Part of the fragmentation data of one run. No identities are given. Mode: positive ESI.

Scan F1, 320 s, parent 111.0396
m/z;Intensity [%]
74.974;36.35
88.023;52.29
93.959;15.15
97.024;43.19
97.038;21.97
99.013;100.00
100.107;37.89
101.094;38.65
102.034;45.46
105.015;37.89

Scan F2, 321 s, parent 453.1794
m/z;Intensity [%]
90.981;63.73
173.000;7.50
197.070;80.00
211.251;46.22
262.134;37.49
283.155;41.24
291.023;54.98
313.213;61.24
335.268;100.00
349.001;76.22
359.248;43.73
371.667;11.24
371.943;52.49
405.898;35.00
437.107;37.49
449.686;50.00

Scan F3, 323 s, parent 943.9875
m/z;Intensity [%]
182.947;22.73
217.140;26.90
350.846;15.91
381.869;27.27
397.349;19.32
415.170;21.59
437.197;22.35
438.184;23.49
472.194;17.04
494.894;17.80
540.786;15.53
542.095;15.53
579.081;15.53
635.292;23.49
753.241;16.28
797.078;18.95
799.106;16.66
840.108;21.97
851.115;23.86
886.612;18.55
940.193;15.91
943.988;100.00

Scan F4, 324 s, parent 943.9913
m/z;Intensity [%]
140.070;19.52
217.084;21.91
265.142;16.33
371.743;17.53
424.908;21.51
454.335;14.75
501.901;18.73
556.899;16.33
572.075;20.72
572.113;16.33
593.933;21.51
618.691;20.32
620.804;16.33
629.817;15.14
664.056;14.75
690.925;25.90
695.321;14.75
747.621;17.93
799.712;15.14
907.217;15.93
924.000;20.32
943.991;100.00

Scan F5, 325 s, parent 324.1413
m/z;Intensity [%]
115.051;18.70
123.112;14.73
124.117;11.05
125.034;14.73
125.107;9.91
150.901;12.74
154.918;8.22
155.033;18.41
187.076;13.88
215.062;11.61
248.242;16.71
255.161;11.90
258.925;7.93
263.052;9.06
277.141;36.82
278.142;14.16
279.141;16.43
285.277;9.63
294.022;17.29
299.914;20.68
321.953;11.61
324.142;100.00

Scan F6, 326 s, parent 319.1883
m/z;Intensity [%]
81.069;30.25
84.040;14.28
86.056;18.48
101.006;42.02
114.055;57.13
123.096;31.10
123.119;45.39
125.101;60.50
125.134;52.93
145.052;55.47
170.034;19.32
170.121;100.00
201.016;34.45
261.086;26.05
294.779;31.93
300.221;26.05
300.896;18.48
301.186;50.44

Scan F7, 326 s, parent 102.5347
m/z;Intensity [%]
79.018;27.51
79.050;5.83
88.023;100.00
89.036;5.50
90.018;14.89
97.031;46.92
100.030;18.44

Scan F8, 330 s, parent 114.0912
m/z;Intensity [%]
114.092;100.00
114.327;11.00
114.460;11.00

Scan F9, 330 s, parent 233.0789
m/z;Intensity [%]
111.040;11.30
174.068;33.33
174.092;18.64
181.061;26.56
182.987;3.39
192.970;29.93
217.101;22.03
224.042;9.61
233.081;100.00

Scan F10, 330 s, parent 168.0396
m/z;Intensity [%]
93.063;92.29
134.044;38.44
151.104;100.00

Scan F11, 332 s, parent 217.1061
m/z;Intensity [%]
135.924;28.56
175.098;9.74
176.954;20.13
199.130;33.11
201.050;27.93
204.046;38.31
217.104;100.00

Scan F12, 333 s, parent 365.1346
m/z;Intensity [%]
137.892;5.08
173.117;35.60
203.108;50.83
221.038;33.06
227.010;33.89
233.110;22.88
234.167;64.40
243.922;62.70
251.191;30.52
299.192;28.81
365.131;100.00

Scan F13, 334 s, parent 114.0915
m/z;Intensity [%]
82.538;13.00
102.510;8.20
114.093;100.00

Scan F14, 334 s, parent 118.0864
m/z;Intensity [%]
117.146;14.33
118.032;20.63
118.088;100.00
118.147;3.15

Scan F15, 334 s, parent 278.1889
m/z;Intensity [%]
125.098;46.34
205.104;28.47
209.069;46.34
210.902;39.84
218.049;21.14
227.109;51.22
229.036;37.40
278.193;100.00

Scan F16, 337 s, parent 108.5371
m/z;Intensity [%]
81.937;43.07
97.514;81.25
98.512;100.00
99.018;44.43
99.509;44.43

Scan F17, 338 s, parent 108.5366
m/z;Intensity [%]
98.495;27.34
98.511;100.00
99.099;6.13

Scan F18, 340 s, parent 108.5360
m/z;Intensity [%]
89.444;52.73
97.516;47.22
98.511;100.00

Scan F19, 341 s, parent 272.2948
m/z;Intensity [%]
109.104;57.28
117.006;25.34
169.043;15.03
213.069;19.71
237.115;22.53
241.182;14.09
272.295;100.00

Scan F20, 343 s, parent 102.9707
m/z;Intensity [%]
79.018;85.94
88.024;100.00
88.999;16.41
90.020;53.12
93.046;10.16
97.030;94.53
100.034;50.00

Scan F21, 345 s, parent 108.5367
m/z;Intensity [%]
80.057;92.04
82.995;80.96
87.000;100.00
90.945;66.65
101.984;66.65

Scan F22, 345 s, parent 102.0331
m/z;Intensity [%]
79.017;53.96
88.022;100.00
97.027;20.47
97.105;8.37
100.028;30.69

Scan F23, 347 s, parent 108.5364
m/z;Intensity [%]
87.005;67.68
98.013;63.13
98.511;100.00

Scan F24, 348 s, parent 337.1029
m/z;Intensity [%]
103.073;53.76
125.034;40.33
172.146;46.22
232.934;25.22
249.010;33.62
249.191;28.56
285.988;34.45
292.932;21.01
297.883;26.88
314.062;42.02
315.691;48.73
322.320;44.53
335.326;26.05
337.107;100.00

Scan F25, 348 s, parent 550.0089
m/z;Intensity [%]
133.971;43.07
158.967;52.29
220.929;42.31
229.919;32.30
288.884;51.56
324.329;33.84
338.109;43.85
348.998;43.07
370.962;41.53
392.796;37.70
407.173;48.46
467.888;33.84
507.273;42.31
507.497;36.91
508.003;46.14
519.548;28.47
526.499;30.00
526.995;100.00
537.218;43.85
538.002;30.00
546.612;29.22
548.147;31.54

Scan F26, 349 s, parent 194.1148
m/z;Intensity [%]
89.066;89.06
135.047;68.51
141.967;72.61
148.971;68.51
153.972;65.77
154.962;27.39
159.005;58.89
169.948;63.04
170.021;78.08
181.977;91.80
194.112;100.00

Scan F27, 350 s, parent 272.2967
m/z;Intensity [%]
99.113;25.29
135.001;23.60
163.148;28.10
210.959;26.98
233.064;21.35
235.203;10.11
254.285;30.35
255.286;29.79
257.950;24.72
266.964;17.98
272.299;100.00

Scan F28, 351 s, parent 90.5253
m/z;Intensity [%]
88.026;100.00

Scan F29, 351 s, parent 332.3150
m/z;Intensity [%]
88.076;19.04
149.056;15.95
150.069;29.76
189.055;11.19
193.174;8.33
217.084;13.81
222.946;10.47
227.043;9.28
245.960;7.38
252.270;8.81
274.007;5.47
275.051;11.19
284.298;22.62
285.308;19.52
285.350;16.66
299.914;7.86
313.199;3.09
315.193;10.47
317.261;3.81
332.315;100.00

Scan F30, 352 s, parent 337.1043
m/z;Intensity [%]
90.975;51.12
143.102;35.55
158.024;32.59
158.960;30.37
213.008;20.74
234.974;38.53
247.112;20.00
252.156;25.20
254.146;34.81
261.060;39.26
271.083;33.33
274.985;24.44
277.987;29.64
280.169;32.59
289.144;28.88
301.058;29.64
308.230;51.86
319.020;28.88
321.226;22.96
327.200;62.21
331.214;39.26
337.105;100.00

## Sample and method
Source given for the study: Homo sapiens
MS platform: maXis
Preparation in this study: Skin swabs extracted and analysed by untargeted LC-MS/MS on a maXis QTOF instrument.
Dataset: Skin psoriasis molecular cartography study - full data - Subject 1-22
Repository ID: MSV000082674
